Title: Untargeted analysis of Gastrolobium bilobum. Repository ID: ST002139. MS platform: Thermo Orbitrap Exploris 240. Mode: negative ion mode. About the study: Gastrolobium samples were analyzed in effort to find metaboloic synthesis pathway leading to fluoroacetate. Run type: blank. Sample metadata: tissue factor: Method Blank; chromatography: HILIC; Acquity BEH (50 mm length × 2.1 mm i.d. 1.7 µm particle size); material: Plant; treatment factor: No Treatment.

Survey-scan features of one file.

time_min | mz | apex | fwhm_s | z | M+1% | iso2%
2.08 | 485.8421 | 6.1e4 | 3 | - | - | -
2.08 | 523.0892 | 3.9e4 | 1 | - | - | -
2.08 | 384.8967 | 3.7e4 | 1 | - | - | -
2.08 | 232.9316 | 2.0e5 | 3 | 1 | 20 | -
2.08 | 455.1019 | 1.5e5 | 1 | - | - | -
2.08 | 229.9371 | 1.3e5 | 3 | - | - | -
2.08 | 404.1046 | 1.3e5 | 1 | - | - | -
2.08 | 377.0856 | 7.0e4 | 1 | - | - | -
2.08 | 297.9247 | 5.1e4 | 3 | - | - | -
2.08 | 478.8520 | 3.5e4 | 2 | - | - | -
2.08 | 187.9418 | 1.9e5 | 6 | - | - | -
2.08 | 100.9049 | 4.7e4 | 1 | - | - | -
2.08 | 383.8806 | 4.2e4 | 3 | - | - | -
2.08 | 339.9117 | 3.8e4 | 2 | - | - | -
2.09 | 212.8818 | 4.9e4 | 4 | - | - | -
2.09 | 84.9907 | 4.2e4 | 9 | - | - | -
2.09 | 159.8868 | 3.9e4 | 4 | - | - | -
2.09 | 96.0204 | 3.3e4 | 1 | - | - | -
2.09 | 436.8958 | 4.3e4 | 5 | - | - | -
2.09 | 408.8234 | 3.5e4 | 1 | - | - | -
2.09 | 134.0348 | 2.9e4 | 1 | - | - | -
2.10 | 553.8294 | 5.8e4 | 7 | - | - | -
2.10 | 159.8692 | 4.2e4 | 2 | - | - | -
2.10 | 327.9060 | 4.0e4 | 15 | - | - | -
2.10 | 88.0041 | 3.4e4 | 3 | - | - | -
2.10 | 417.8544 | 7.1e4 | 7 | - | - | -
2.10 | 463.8810 | 2.8e4 | 1 | - | - | -
2.10 | 374.9065 | 6.8e4 | 1 | - | - | -
2.10 | 228.9792 | 5.1e4 | 2 | - | - | -
2.10 | 328.9043 | 4.3e4 | 5 | - | - | -
2.10 | 236.7589 | 4.1e4 | 4 | - | - | -
2.10 | 184.9843 | 3.4e4 | 2 | - | - | -
2.11 | 146.0347 | 6.0e4 | 11 | - | - | -
2.11 | 100.9048 | 5.8e4 | 1 | - | - | -
2.11 | 174.0020 | 5.7e4 | 9 | - | - | -
2.11 | 135.0425 | 5.4e4 | 5 | - | - | -
2.11 | 147.0187 | 3.8e4 | 2 | - | - | -
2.11 | 197.8898 | 2.5e4 | 1 | - | - | -
2.11 | 144.9774 | 3.9e4 | 5 | - | - | -
2.11 | 411.8810 | 5.2e4 | 10 | - | - | -
2.11 | 203.0738 | 3.9e4 | 10 | - | - | -
2.11 | 160.0378 | 3.4e4 | 3 | - | - | -
2.11 | 363.9730 | 4.1e4 | 5 | - | - | -
2.11 | 442.8941 | 3.5e4 | 1 | - | - | -
2.11 | 163.9858 | 3.5e4 | 6 | - | - | -
2.12 | 182.9990 | 1.1e5 | 7 | - | - | -
2.12 | 401.9256 | 4.3e4 | 4 | - | - | -
2.12 | 160.8419 | 3.0e4 | 1 | - | - | -
2.12 | 190.8886 | 3.0e4 | 1 | - | - | -
2.12 | 324.9080 | 3.1e4 | 1 | - | - | -
2.12 | 96.0203 | 4.7e4 | 2 | - | - | -
2.12 | 121.0394 | 3.6e4 | 3 | - | - | -
2.12 | 172.0228 | 3.7e4 | 2 | - | - | -
2.13 | 162.8391 | 2.7e4 | 3 | - | - | -
2.13 | 100.9050 | 7.0e4 | 1 | - | - | -
2.13 | 104.0353 | 3.7e4 | 1 | - | - | -
2.13 | 478.8513 | 3.7e4 | 1 | - | - | -
2.13 | 316.8746 | 7.3e4 | 9 | - | - | -
2.13 | 157.0118 | 4.4e4 | 3 | - | - | -
2.13 | 383.8807 | 2.9e4 | 2 | - | - | -
2.13 | 402.8850 | 2.8e4 | 1 | - | - | -
2.13 | 164.9570 | 3.0e4 | 3 | - | - | -
2.13 | 164.9286 | 2.5e4 | 2 | - | - | -
2.14 | 227.0544 | 6.5e4 | 2 | - | - | -
2.14 | 142.9817 | 4.4e4 | 9 | - | - | -
2.14 | 436.8958 | 3.1e4 | 1 | - | - | -
2.14 | 207.9186 | 5.4e4 | 1 | - | - | -
2.14 | 408.8234 | 4.3e4 | 8 | - | - | -
2.14 | 452.8499 | 3.8e4 | 2 | - | - | -
2.14 | 598.8533 | 3.7e4 | 5 | - | - | -
2.14 | 588.8984 | 2.7e4 | 2 | - | - | -
2.14 | 228.9793 | 5.3e4 | 2 | - | - | -
2.14 | 324.9082 | 4.1e4 | 2 | - | - | -
2.15 | 104.9539 | 2.7e4 | 2 | - | - | -
2.15 | 404.8461 | 4.5e4 | 4 | - | - | -
2.15 | 276.0336 | 3.4e4 | 7 | - | - | -
2.15 | 145.0393 | 3.4e4 | 2 | - | - | -
2.15 | 96.0203 | 3.1e4 | 1 | - | - | -
2.15 | 264.9344 | 6.7e4 | 12 | - | - | -
2.15 | 100.9049 | 5.0e4 | 1 | - | - | -
2.15 | 478.8513 | 2.8e4 | 1 | - | - | -
2.15 | 227.0568 | 6.7e4 | 2 | - | - | -
2.15 | 162.9778 | 3.4e4 | 3 | - | - | -
2.16 | 219.0149 | 3.3e4 | 1 | - | - | -
2.16 | 120.0315 | 1.5e5 | 1 | - | - | -
2.16 | 468.8966 | 3.8e4 | 6 | - | - | -
2.16 | 161.0455 | 3.6e4 | 8 | - | - | -
2.16 | 88.0040 | 3.3e4 | 2 | - | - | -
2.16 | 121.0394 | 3.4e4 | 1 | - | - | -
2.16 | 184.9845 | 3.0e4 | 2 | - | - | -
2.17 | 192.8405 | 4.3e4 | 8 | - | - | -
2.17 | 256.9208 | 3.5e4 | 3 | - | - | -
2.17 | 102.9568 | 7.8e4 | 11 | - | - | -
2.17 | 118.0160 | 3.0e4 | 2 | - | - | -
2.17 | 410.8644 | 6.8e4 | 9 | - | - | -
2.17 | 225.0618 | 4.3e4 | 1 | - | - | -
2.17 | 80.0017 | 3.6e4 | 2 | - | - | -
2.18 | 342.8770 | 3.8e4 | 3 | - | - | -
2.18 | 385.9391 | 3.1e4 | 1 | - | - | -
2.18 | 297.9249 | 3.1e4 | 2 | - | - | -
2.18 | 387.1145 | 6.7e4 | 1 | - | - | -
2.18 | 157.0119 | 3.4e4 | 1 | - | - | -
2.18 | 191.0561 | 1.1e5 | 10 | - | - | -
2.18 | 182.9803 | 8.9e4 | 1 | - | - | -
2.18 | 227.0538 | 5.9e4 | 1 | - | - | -
2.18 | 100.9050 | 5.3e4 | 3 | - | - | -
2.18 | 436.8785 | 3.1e4 | 5 | - | - | -
2.18 | 163.0249 | 3.1e4 | 1 | - | - | -
2.19 | 230.9698 | 5.3e4 | 1 | - | - | -
2.19 | 265.9505 | 3.6e4 | 2 | - | - | -
2.19 | 160.0377 | 4.4e4 | 1 | - | - | -
2.19 | 199.0068 | 3.4e4 | 2 | - | - | -
2.19 | 400.8564 | 3.8e4 | 2 | - | - | -
2.19 | 294.9821 | 3.0e4 | 1 | - | - | -
2.20 | 392.8955 | 3.7e4 | 2 | - | - | -
2.20 | 378.9182 | 4.8e4 | 13 | - | - | -
2.20 | 129.9364 | 4.6e4 | 6 | - | - | -
2.20 | 264.8820 | 2.9e4 | 1 | - | - | -
2.20 | 79.0176 | 4.9e4 | 2 | - | - | -
2.20 | 96.0203 | 4.1e4 | 3 | - | - | -
2.20 | 164.9285 | 3.3e4 | 1 | - | - | -
2.20 | 162.8391 | 3.2e4 | 2 | - | - | -
2.20 | 180.8129 | 3.0e4 | 1 | - | - | -
2.21 | 228.9792 | 5.6e4 | 3 | - | - | -
2.21 | 88.0040 | 4.1e4 | 3 | - | - | -
2.21 | 343.8935 | 3.1e4 | 1 | - | - | -
2.21 | 90.0276 | 2.9e4 | 1 | - | - | -
2.21 | 227.0571 | 7.0e4 | 2 | - | - | -
2.21 | 386.8591 | 4.4e4 | 4 | - | - | -
2.21 | 184.9844 | 2.9e4 | 2 | - | - | -
2.21 | 598.8530 | 2.8e4 | 1 | - | - | -
2.22 | 390.8704 | 6.2e4 | 8 | - | - | -
2.22 | 275.9061 | 3.4e4 | 2 | - | - | -
2.22 | 157.0118 | 3.1e4 | 1 | - | - | -
2.22 | 237.8711 | 3.6e4 | 2 | - | - | -
2.22 | 388.8741 | 3.3e4 | 1 | - | - | -
2.22 | 231.9241 | 3.9e4 | 3 | - | - | -
2.22 | 236.7590 | 3.7e4 | 5 | - | - | -
2.22 | 230.9698 | 3.3e4 | 3 | - | - | -
2.22 | 234.8720 | 2.8e4 | 2 | - | - | -
2.23 | 182.9778 | 1.2e5 | 17 | - | - | -
2.23 | 80.0016 | 5.4e4 | 3 | - | - | -
2.23 | 183.0007 | 1.0e5 | 1 | - | - | -
2.23 | 464.8786 | 5.3e4 | 8 | - | - | -
2.23 | 233.9298 | 3.8e4 | 5 | - | - | -
2.23 | 144.8944 | 3.1e4 | 3 | - | - | -
2.23 | 330.8991 | 5.6e4 | 2 | - | - | -
2.23 | 240.8708 | 5.2e4 | 11 | - | - | -
2.23 | 248.8871 | 5.1e4 | 6 | - | - | -
2.23 | 84.9908 | 3.1e4 | 2 | - | - | -
2.24 | 100.9050 | 5.9e4 | 3 | - | - | -
2.24 | 101.9809 | 5.2e4 | 15 | - | - | -
2.24 | 203.0739 | 3.4e4 | 2 | - | - | -
2.24 | 182.9991 | 1.2e5 | 8 | - | - | -
2.24 | 247.9599 | 1.1e5 | 17 | - | - | -
2.24 | 242.9436 | 7.4e4 | 13 | - | - | -
2.24 | 229.0090 | 6.3e4 | 1 | - | - | -
2.24 | 404.8462 | 4.6e4 | 3 | - | - | -
2.24 | 298.8074 | 3.0e4 | 1 | - | - | -
2.25 | 310.9308 | 5.8e4 | 4 | - | - | -
2.25 | 112.9805 | 5.2e4 | 2 | - | - | -
2.25 | 351.8671 | 3.5e4 | 1 | - | - | -
2.25 | 88.0040 | 3.4e4 | 2 | - | - | -
2.25 | 238.8698 | 3.0e4 | 3 | - | - | -
2.25 | 254.9263 | 5.8e4 | 3 | - | - | -
2.25 | 196.8944 | 4.7e4 | 2 | - | - | -
2.25 | 119.9470 | 4.5e4 | 5 | - | - | -
2.25 | 145.0394 | 3.0e4 | 1 | - | - | -
2.25 | 164.9570 | 8.8e4 | 3 | - | - | -
2.25 | 96.9696 | 7.8e4 | 4 | - | - | -
2.25 | 232.9442 | 7.7e4 | 2 | - | - | -
2.25 | 400.8567 | 3.6e4 | 3 | - | - | -
2.26 | 114.9899 | 4.1e4 | 13 | - | - | -
2.26 | 264.8820 | 3.5e4 | 3 | - | - | -
2.26 | 322.9138 | 4.2e4 | 4 | - | - | -
2.26 | 342.8771 | 3.3e4 | 1 | - | - | -
2.26 | 203.0751 | 2.8e4 | 2 | - | - | -
2.26 | 190.8883 | 3.5e4 | 2 | - | - | -
2.26 | 163.9857 | 3.4e4 | 6 | - | - | -
2.26 | 84.9907 | 3.2e4 | 2 | - | - | -
2.26 | 396.8913 | 1.0e5 | 10 | - | - | -
2.26 | 332.8693 | 4.6e4 | 5 | - | - | -
2.27 | 68.9960 | 1.4e5 | 14 | - | - | -
2.27 | 182.9990 | 1.2e5 | 2 | - | - | -
2.27 | 410.8646 | 4.7e4 | 5 | - | - | -
2.27 | 96.0203 | 4.1e4 | 4 | - | - | -
2.27 | 121.0393 | 3.8e4 | 2 | - | - | -
2.27 | 419.8548 | 2.7e4 | 1 | - | - | -
2.27 | 90.0277 | 2.7e4 | 1 | - | - | -
2.27 | 386.8597 | 3.1e4 | 3 | - | - | -
2.28 | 227.0544 | 6.9e4 | 3 | - | - | -
2.28 | 398.8865 | 4.4e4 | 6 | - | - | -
2.28 | 327.9061 | 3.9e4 | 2 | - | - | -
2.28 | 100.9048 | 5.0e4 | 2 | - | - | -
2.28 | 237.8712 | 4.0e4 | 1 | - | - | -
2.28 | 233.9300 | 3.2e4 | 1 | - | - | -
2.28 | 220.9626 | 2.6e4 | 1 | - | - | -
2.28 | 135.0425 | 3.9e4 | 2 | - | - | -
2.28 | 112.9992 | 3.7e4 | 1 | - | - | -
2.28 | 102.9336 | 3.5e4 | 1 | - | - | -
